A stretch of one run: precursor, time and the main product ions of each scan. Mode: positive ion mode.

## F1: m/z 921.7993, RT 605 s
(201.1645 1)
(227.1789 2)
(263.2381 1)
(265.2526 1)
(269.2262 1)
(293.2261 4)
(294.2312 2)
(311.2397 10)
(312.2426 6)
(313.2708 3)
(314.2734 1)
(337.2728 3)
(338.2760 1)
(339.2890 3)
(340.2926 1)
(573.4859 6)
(574.4893 10)
(575.5026 73)
(576.5063 100)
(599.5027 5)
(600.5078 10)
(601.5160 5)
(602.5215 9)
(621.4852 12)
(622.4914 23)
(623.5026 10)
(624.5056 19)
(625.5204 1)
(626.5197 3)
(647.4989 9)
(648.5059 20)
(649.5179 10)
(650.5224 23)
(886.7313 4)
(904.7460 41)
(918.8232 5)

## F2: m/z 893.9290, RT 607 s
(88.0787 5)
(88.1140 100)
(89.1165 31)
(549.4769 9)
(576.3789 7)
(578.5300 10)
(594.5122 7)
(604.5275 6)
(604.5576 8)
(620.5511 11)
(623.5079 6)
(639.4190 6)
(825.6860 29)
(825.7313 7)
(828.6938 5)
(834.6385 5)
(858.7025 19)
(858.7763 6)
(876.6947 6)
(876.7587 15)
(879.7272 7)
(879.7529 6)
(890.8416 6)

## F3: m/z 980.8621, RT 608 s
(102.0917 1)
(102.1285 18)
(184.0699 2)
(184.0848 1)
(341.0194 1)
(355.0583 1)
(429.0952 1)
(521.4659 1)
(822.7401 1)
(826.7042 1)
(895.6462 1)
(895.7201 1)
(922.7141 1)
(945.8087 2)
(945.8349 1)
(977.6548 1)
(977.7762 1)
(980.8567 100)

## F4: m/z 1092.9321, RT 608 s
(264.2662 3)
(618.6251 2)
(630.6198 14)
(632.6151 1)
(632.6426 1)
(648.6310 15)
(665.6738 1)
(666.6339 3)
(666.6739 1)
(708.5933 1)
(795.6802 1)
(894.8823 3)
(912.8740 7)
(930.8917 2)
(997.7940 3)
(1027.8518 1)
(1057.9166 1)
(1071.4779 1)
(1074.9269 100)
(1089.4496 1)
(1092.9238 70)

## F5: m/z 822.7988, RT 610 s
(211.2058 1)
(237.2210 1)
(239.2363 1)
(263.2362 3)
(264.2405 2)
(265.2479 1)
(313.2731 1)
(314.2755 1)
(520.4435 1)
(521.4554 9)
(522.4596 24)
(523.4658 36)
(524.4747 45)
(525.4780 42)
(547.4716 26)
(548.4747 81)
(549.4794 100)
(550.4902 66)
(551.4935 74)
(575.5024 16)
(576.5062 59)
(577.5093 76)
(578.5198 8)
(579.5252 11)
(604.5336 4)
(605.5394 6)
(787.7052 1)
(805.7158 9)
(820.1199 4)

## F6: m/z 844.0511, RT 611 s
(81.0713 1)
(124.9973 3)
(184.0730 100)
(185.0724 3)
(287.2347 1)
(545.4657 10)
(547.4841 11)
(548.4757 7)
(549.4729 3)
(571.4943 3)
(573.4955 25)
(575.4817 1)
(575.5015 5)
(577.5098 7)
(598.4871 2)
(659.5921 30)
(659.6325 6)
(689.6397 2)
(826.7065 4)
(827.6848 4)
(841.9986 4)

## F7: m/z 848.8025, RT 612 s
(237.2206 2)
(238.2237 2)
(239.2352 2)
(240.2395 1)
(245.2273 2)
(246.2297 1)
(263.2373 5)
(264.2404 4)
(265.2490 2)
(311.2565 2)
(312.2611 2)
(313.2731 3)
(314.2773 2)
(547.4722 17)
(548.4756 47)
(549.4827 68)
(550.4904 79)
(551.4938 77)
(552.5098 4)
(553.5103 4)
(573.4882 32)
(574.4910 82)
(575.4955 100)
(576.5056 91)
(577.5090 95)
(578.5219 6)
(579.5250 6)
(601.5177 9)
(602.5231 32)
(603.5259 42)
(604.5375 3)
(605.5400 4)
(813.7212 8)
(830.7286 2)
(831.7355 41)
(846.0516 6)

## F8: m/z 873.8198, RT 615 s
(184.0734 2)
(239.2373 3)
(245.2265 4)
(261.2217 7)
(262.2254 3)
(263.2368 12)
(264.2405 6)
(265.2529 3)
(313.2742 6)
(314.2776 3)
(317.2471 2)
(319.2638 3)
(337.2739 5)
(338.2782 2)
(339.2903 4)
(340.2928 2)
(526.4696 2)
(550.4901 2)
(573.4856 49)
(574.4891 61)
(575.5001 74)
(576.5040 89)
(577.5165 27)
(578.5188 34)
(599.5008 57)
(600.5048 76)
(601.5174 43)
(602.5190 56)
(603.5353 3)
(604.5358 8)
(744.6201 2)
(758.6392 2)
(838.7358 21)
(855.7414 3)
(856.7444 100)
(870.9869 10)

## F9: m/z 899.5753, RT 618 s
(135.1169 2)
(245.2265 3)
(261.2215 6)
(262.2249 2)
(263.2371 8)
(264.2409 4)
(265.2524 4)
(266.2561 2)
(317.2478 2)
(319.2633 2)
(337.2743 5)
(338.2775 2)
(339.2898 7)
(340.2936 3)
(526.4681 2)
(574.4901 2)
(575.5030 7)
(576.5072 9)
(597.4868 2)
(598.4908 3)
(599.5009 88)
(600.5049 64)
(601.5158 100)
(602.5197 67)
(603.5347 33)
(604.5348 32)
(618.5147 2)
(625.5187 5)
(626.5226 8)
(627.5345 3)
(628.5377 4)
(863.7499 2)
(864.7516 16)
(881.7589 19)
(882.7596 83)
(896.9194 7)

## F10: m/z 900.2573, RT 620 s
(184.0728 4)
(261.2220 3)
(262.2254 1)
(263.2359 4)
(265.2521 3)
(313.2729 2)
(337.2739 2)
(339.2883 5)
(340.2921 3)
(550.4879 3)
(552.5061 2)
(575.5032 8)
(576.5059 13)
(577.5188 10)
(578.5213 13)
(579.5216 3)
(597.4888 5)
(598.4899 9)
(599.5027 40)
(600.5058 80)
(601.5165 100)
(602.5219 82)
(603.5309 62)
(604.5380 35)
(605.5380 9)
(625.5179 7)
(626.5219 16)
(627.5270 7)
(628.5302 4)
(629.5463 2)
(864.7512 6)
(865.7562 4)
(882.7618 45)
(883.7690 34)
(896.9149 2)
(897.9097 3)

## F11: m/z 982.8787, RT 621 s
(88.1133 2)
(102.1285 11)
(575.5194 1)
(601.5100 1)
(881.7375 1)
(947.7742 1)
(982.8701 100)

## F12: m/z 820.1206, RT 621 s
(184.0696 28)
(185.0806 14)
(520.4415 18)
(521.4449 12)
(521.4707 45)
(523.4628 18)
(523.4811 18)
(546.4613 48)
(547.4532 18)
(547.4800 70)
(548.4411 18)
(548.4729 21)
(549.4757 100)
(549.5061 60)
(575.4767 18)
(575.5096 43)
(802.7970 7)

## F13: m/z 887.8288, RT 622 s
(184.0725 3)
(263.2370 3)
(339.2871 2)
(563.5012 2)
(564.4996 2)
(573.4871 3)
(574.4916 4)
(575.5070 3)
(576.5076 4)
(586.4940 2)
(587.5029 37)
(588.5049 73)
(589.5181 54)
(590.5208 100)
(591.5312 6)
(592.5367 11)
(599.5012 20)
(600.5053 40)
(601.5180 33)
(602.5219 63)
(603.5313 3)
(604.5298 8)
(613.5209 3)
(614.5216 6)
(615.5323 3)
(616.5355 6)
(852.7499 7)
(870.7618 51)
(884.9430 4)

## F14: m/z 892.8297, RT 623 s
(59.0630 1)
(88.1131 18)
(549.4886 1)
(550.4911 2)
(552.5020 1)
(575.4979 2)
(576.5081 3)
(577.5135 1)
(578.5207 2)
(827.6649 1)
(832.7549 2)
(857.7313 1)
(892.8237 100)

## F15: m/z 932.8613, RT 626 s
(74.0982 2)
(88.1112 1)
(102.1289 19)
(575.4827 1)
(601.5208 1)
(845.6615 1)
(845.6829 1)
(845.7052 1)
(874.7101 1)
(915.7438 1)
(932.8570 100)

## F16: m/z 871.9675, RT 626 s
(184.0726 100)
(185.0776 11)
(572.4918 4)
(573.4664 7)
(574.4893 10)
(575.4948 11)
(575.5145 12)
(576.5117 8)
(598.4716 5)
(599.4987 6)
(600.4919 11)
(601.5235 6)
(686.5918 7)
(686.6209 13)
(687.6268 14)
(854.7305 8)

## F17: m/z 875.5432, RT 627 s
(121.1016 1)
(135.1169 1)
(239.2364 3)
(245.2260 3)
(247.2426 1)
(263.2368 7)
(264.2397 3)
(265.2527 4)
(266.2554 2)
(313.2737 4)
(314.2769 2)
(319.2625 2)
(337.2734 2)
(339.2881 4)
(340.2921 2)
(573.4855 4)
(574.4896 6)
(575.5000 100)
(576.5035 76)
(577.5150 85)
(578.5184 69)
(600.5974 1)
(601.5157 96)
(602.5197 79)
(603.5325 21)
(604.5342 29)
(840.7491 7)
(857.7560 6)
(858.7597 38)
(872.9911 6)

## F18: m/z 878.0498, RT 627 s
(263.2362 2)
(264.2410 3)
(265.2471 2)
(266.2534 2)
(313.2724 1)
(314.2745 1)
(339.2873 1)
(340.2907 1)
(574.4903 2)
(575.5005 15)
(576.5051 55)
(577.5089 97)
(578.5150 100)
(579.5238 73)
(580.5261 56)
(601.5174 10)
(602.5208 45)
(603.5250 88)
(604.5287 81)
(605.5392 13)
(606.5411 12)
(842.7585 5)
(860.7675 29)
(874.9854 4)

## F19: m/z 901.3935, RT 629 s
(121.1017 1)
(135.1172 1)
(245.2261 2)
(247.2429 1)
(263.2375 5)
(265.2532 5)
(319.2639 1)
(337.2742 2)
(339.2898 6)
(527.4822 1)
(575.5026 4)
(576.5056 2)
(577.5189 6)
(578.5220 2)
(599.5024 26)
(600.5081 10)
(601.5164 100)
(602.5214 39)
(603.5317 81)
(604.5371 29)
(605.5483 6)
(606.5522 2)
(627.5338 8)
(628.5381 4)
(629.5495 1)
(865.7640 4)
(866.7679 3)
(883.7736 26)
(884.7764 21)
(897.9246 2)
(898.9218 2)

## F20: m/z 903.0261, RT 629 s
(135.1167 1)
(245.2258 2)
(246.2301 1)
(247.2409 1)
(263.2367 5)
(264.2404 4)
(265.2513 5)
(266.2566 3)
(337.2723 1)
(338.2765 2)
(339.2892 5)
(340.2929 4)
(341.2982 2)
(575.5015 2)
(576.5067 4)
(577.5150 8)
(578.5222 7)
(579.5253 6)
(599.5021 8)
(600.5059 25)
(601.5143 56)
(602.5197 88)
(603.5246 100)
(604.5355 66)
(605.5385 68)
(606.5549 6)
(607.5538 7)
(627.5300 2)
(628.5371 9)
(629.5414 12)
(630.5504 1)
(631.5582 2)
(867.7698 12)
(884.7805 2)
(885.7785 70)
(899.9274 7)

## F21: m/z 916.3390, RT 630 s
(59.0624 1)
(601.5140 2)
(602.5201 3)
(603.5220 1)
(610.8696 4)
(611.8772 40)
(612.8831 37)
(613.8882 15)
(614.8927 1)
(615.5308 2)
(616.5374 3)
(617.5472 2)
(618.5497 2)
(619.5460 1)
(898.7919 1)
(899.7896 1)
(905.7545 1)
(916.3386 100)

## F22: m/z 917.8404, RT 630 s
(59.0630 6)
(601.5115 2)
(602.5244 1)
(603.5242 4)
(604.5318 2)
(611.8806 3)
(612.8829 41)
(613.8922 100)
(614.8936 10)
(616.5404 3)
(617.5399 5)
(618.5445 5)
(619.5583 3)
(620.5602 3)
(900.7946 3)

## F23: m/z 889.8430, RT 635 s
(263.2372 2)
(265.2511 2)
(339.2901 2)
(574.4905 2)
(575.5011 10)
(576.5051 17)
(577.5212 3)
(578.5270 3)
(587.5019 5)
(588.5090 10)
(589.5188 55)
(590.5221 100)
(591.5345 37)
(592.5378 69)
(601.5187 35)
(602.5220 69)
(603.5341 18)
(604.5370 37)
(606.5538 2)
(615.5327 9)
(616.5379 20)
(617.5508 3)
(618.5472 6)
(854.7645 3)
(872.7778 23)
(886.9714 2)

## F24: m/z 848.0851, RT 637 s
(184.0703 22)
(184.0830 3)
(185.0663 4)
(186.0753 4)
(547.4631 7)
(547.4885 18)
(548.4735 33)
(549.4894 58)
(550.4660 13)
(550.4992 24)
(551.4628 2)
(551.5147 38)
(573.4974 21)
(574.4825 41)
(574.5157 12)
(574.6473 2)
(575.5032 100)
(576.4761 19)
(576.5058 86)
(577.5028 23)
(577.5312 42)
(578.5329 4)
(591.5308 2)
(602.5042 2)
(602.5316 16)
(603.5424 16)
(661.6091 8)
(662.6131 40)
(662.6442 10)
(760.5696 6)
(760.6134 31)
(789.6205 4)
(830.7390 13)

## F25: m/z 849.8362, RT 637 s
(239.2341 2)
(548.4668 2)
(549.4818 31)
(550.4894 40)
(551.4995 48)
(552.5052 22)
(552.5353 5)
(575.5036 48)
(576.5024 100)
(577.5190 71)
(578.5236 40)
(579.5447 3)
(603.5172 3)
(604.5395 7)
(762.5756 3)
(832.7228 2)
(832.7480 3)
(833.7438 3)
(847.1005 3)
(849.8484 2)

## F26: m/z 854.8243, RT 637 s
(239.2358 2)
(551.4877 3)
(552.5023 19)
(553.5046 22)
(554.5086 44)
(555.5013 5)
(555.5234 18)
(577.5126 4)
(578.5181 19)
(578.5468 4)
(578.7009 2)
(579.5196 74)
(580.5263 100)
(581.5298 64)
(837.7653 3)
(837.8069 2)

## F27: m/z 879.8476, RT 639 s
(265.2515 2)
(266.2553 1)
(575.5009 3)
(576.5057 12)
(577.5120 33)
(578.5201 68)
(579.5247 100)
(580.5285 77)
(581.5403 15)
(582.5406 13)
(603.5329 7)
(604.5364 35)
(605.5410 69)
(606.5438 61)
(607.5562 4)
(608.5599 3)
(862.7847 8)
(877.0028 3)

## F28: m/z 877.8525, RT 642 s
(239.2358 1)
(263.2361 2)
(265.2525 3)
(266.2558 1)
(313.2747 1)
(339.2901 1)
(575.5034 26)
(576.5068 45)
(577.5175 71)
(578.5207 100)
(579.5339 20)
(580.5375 35)
(602.6142 1)
(603.5339 57)
(604.5377 94)
(605.5496 4)
(606.5507 8)
(842.7684 1)
(860.7784 10)
(875.0024 4)

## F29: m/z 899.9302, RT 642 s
(184.0734 8)
(577.5192 5)
(578.5228 8)
(599.5042 36)
(600.5067 76)
(601.5183 57)
(602.5197 100)
(603.5317 9)
(604.5366 10)
(626.5241 4)
(864.7552 5)
(882.7603 61)

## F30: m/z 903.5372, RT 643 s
(245.2263 1)
(247.2426 1)
(263.2370 4)
(264.2404 2)
(265.2528 4)
(266.2566 2)
(267.2683 1)
(339.2902 4)
(340.2920 2)
(341.3051 2)
(342.3099 1)
(575.5032 3)
(576.5071 4)
(577.5197 4)
(578.5233 5)
(579.5345 1)
(580.5375 1)
(601.5186 62)
(602.5223 58)
(603.5333 100)
(604.5367 79)
(605.5502 55)
(606.5526 51)
(608.5699 1)
(629.5514 6)
(630.5543 9)
(632.5681 1)
(868.7845 5)
(885.7892 4)
(886.7946 29)
(900.9385 5)

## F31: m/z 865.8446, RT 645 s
(549.4890 1)
(550.4928 2)
(551.5062 5)
(552.5000 10)
(563.5003 9)
(564.5055 20)
(565.5176 38)
(566.5219 67)
(577.5185 41)
(578.5225 78)
(579.5298 4)
(580.5387 8)
(591.5338 48)
(592.5378 100)
(593.5515 2)
(594.5516 3)
(605.5502 4)
(606.5532 9)
(848.7747 2)
(863.0400 3)

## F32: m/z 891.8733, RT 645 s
(265.2531 3)
(266.2566 2)
(339.2881 1)
(563.5026 1)
(564.5044 2)
(575.5040 6)
(576.5075 11)
(577.5190 20)
(578.5228 35)
(589.5197 18)
(590.5233 32)
(591.5342 75)
(592.5371 100)
(593.5502 9)
(594.5517 17)
(603.5349 49)
(604.5381 74)
(605.5510 11)
(606.5536 22)
(617.5510 20)
(618.5547 43)
(619.5633 2)
(620.5694 5)
(632.5703 1)
(856.7800 1)
(874.7949 14)
(888.9713 5)

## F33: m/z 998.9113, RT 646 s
(59.0620 1)
(88.1129 6)
(100.1151 1)
(603.5485 1)
(604.5345 1)
(897.7389 2)
(897.7700 1)
(938.7111 1)
(938.7682 1)
(964.2269 1)
(998.9031 100)

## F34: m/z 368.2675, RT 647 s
(88.1126 100)
(89.1164 40)
(90.1195 9)
(102.0960 4)
(160.1261 2)
(267.0914 1)
(322.3123 1)
(323.3152 5)
(368.2724 54)

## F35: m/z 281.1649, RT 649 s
(93.0357 2)
(94.0352 1)
(121.0291 4)
(122.0307 2)
(123.0370 3)
(149.0228 50)
(150.0271 70)
(151.0278 100)
(205.0807 4)
(206.0887 8)
(207.0903 19)
(281.1654 21)

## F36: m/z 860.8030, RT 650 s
(155.1719 1)
(184.0698 7)
(185.0762 3)
(225.2576 1)
(537.5248 2)
(551.5168 3)
(561.5225 43)
(563.4933 5)
(563.5435 77)
(565.5536 3)
(573.4781 4)
(574.4868 1)
(575.4954 8)
(575.5225 5)
(577.5079 1)
(577.5315 5)
(578.5076 2)
(579.5258 9)
(587.4959 2)
(587.5363 24)
(587.5696 3)
(589.5229 2)
(589.5403 1)
(589.5658 5)
(601.5189 15)
(601.5504 1)
(603.5369 10)
(604.5371 2)
(605.5309 1)
(675.6236 15)
(675.6492 6)
(719.6579 1)
(825.7678 2)
(843.7629 18)
(843.7948 6)
(860.7935 100)

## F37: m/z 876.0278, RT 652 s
(184.0730 4)
(263.2342 2)
(265.2508 2)
(575.5034 51)
(576.5048 100)
(577.5182 43)
(578.5200 68)
(601.5161 33)
(602.5201 84)
(603.5334 21)
(604.5350 27)
(690.6433 16)
(788.6103 3)
(840.7511 3)
(858.7626 18)
(872.9785 2)

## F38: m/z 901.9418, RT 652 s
(184.0734 12)
(599.5064 2)
(600.5042 3)
(601.5170 54)
(602.5216 100)
(603.5331 31)
(604.5366 53)
(628.5466 2)
(884.7671 22)

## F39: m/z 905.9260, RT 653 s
(247.2411 1)
(263.2369 1)
(265.2522 6)
(266.2558 3)
(267.2680 2)
(339.2890 3)
(340.2938 1)
(341.3042 3)
(342.3088 2)
(575.5021 3)
(576.5069 5)
(577.5175 10)
(578.5209 16)
(580.5342 1)
(602.6102 2)
(603.5312 64)
(604.5353 84)
(605.5465 76)
(606.5500 100)
(607.5689 16)
(608.1636 2)
(608.5640 26)
(631.5643 10)
(632.5676 22)
(634.5825 2)
(870.7953 2)
(888.8075 21)
(902.9447 7)

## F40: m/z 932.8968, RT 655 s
(577.5093 3)
(601.5150 9)
(602.5191 30)
(603.5277 45)
(604.5378 46)
(605.5409 50)
(606.5521 16)
(607.5552 15)
(629.5482 8)
(630.5529 30)
(631.5601 57)
(632.5682 81)
(633.5732 100)
(634.5840 34)
(635.5867 40)
(658.5883 2)
(659.5945 4)
(897.8285 3)
(915.8280 27)
(929.8760 4)

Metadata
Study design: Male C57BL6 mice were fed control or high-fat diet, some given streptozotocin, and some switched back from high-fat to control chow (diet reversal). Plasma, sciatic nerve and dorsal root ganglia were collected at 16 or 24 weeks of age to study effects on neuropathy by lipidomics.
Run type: pooled QC
Dataset: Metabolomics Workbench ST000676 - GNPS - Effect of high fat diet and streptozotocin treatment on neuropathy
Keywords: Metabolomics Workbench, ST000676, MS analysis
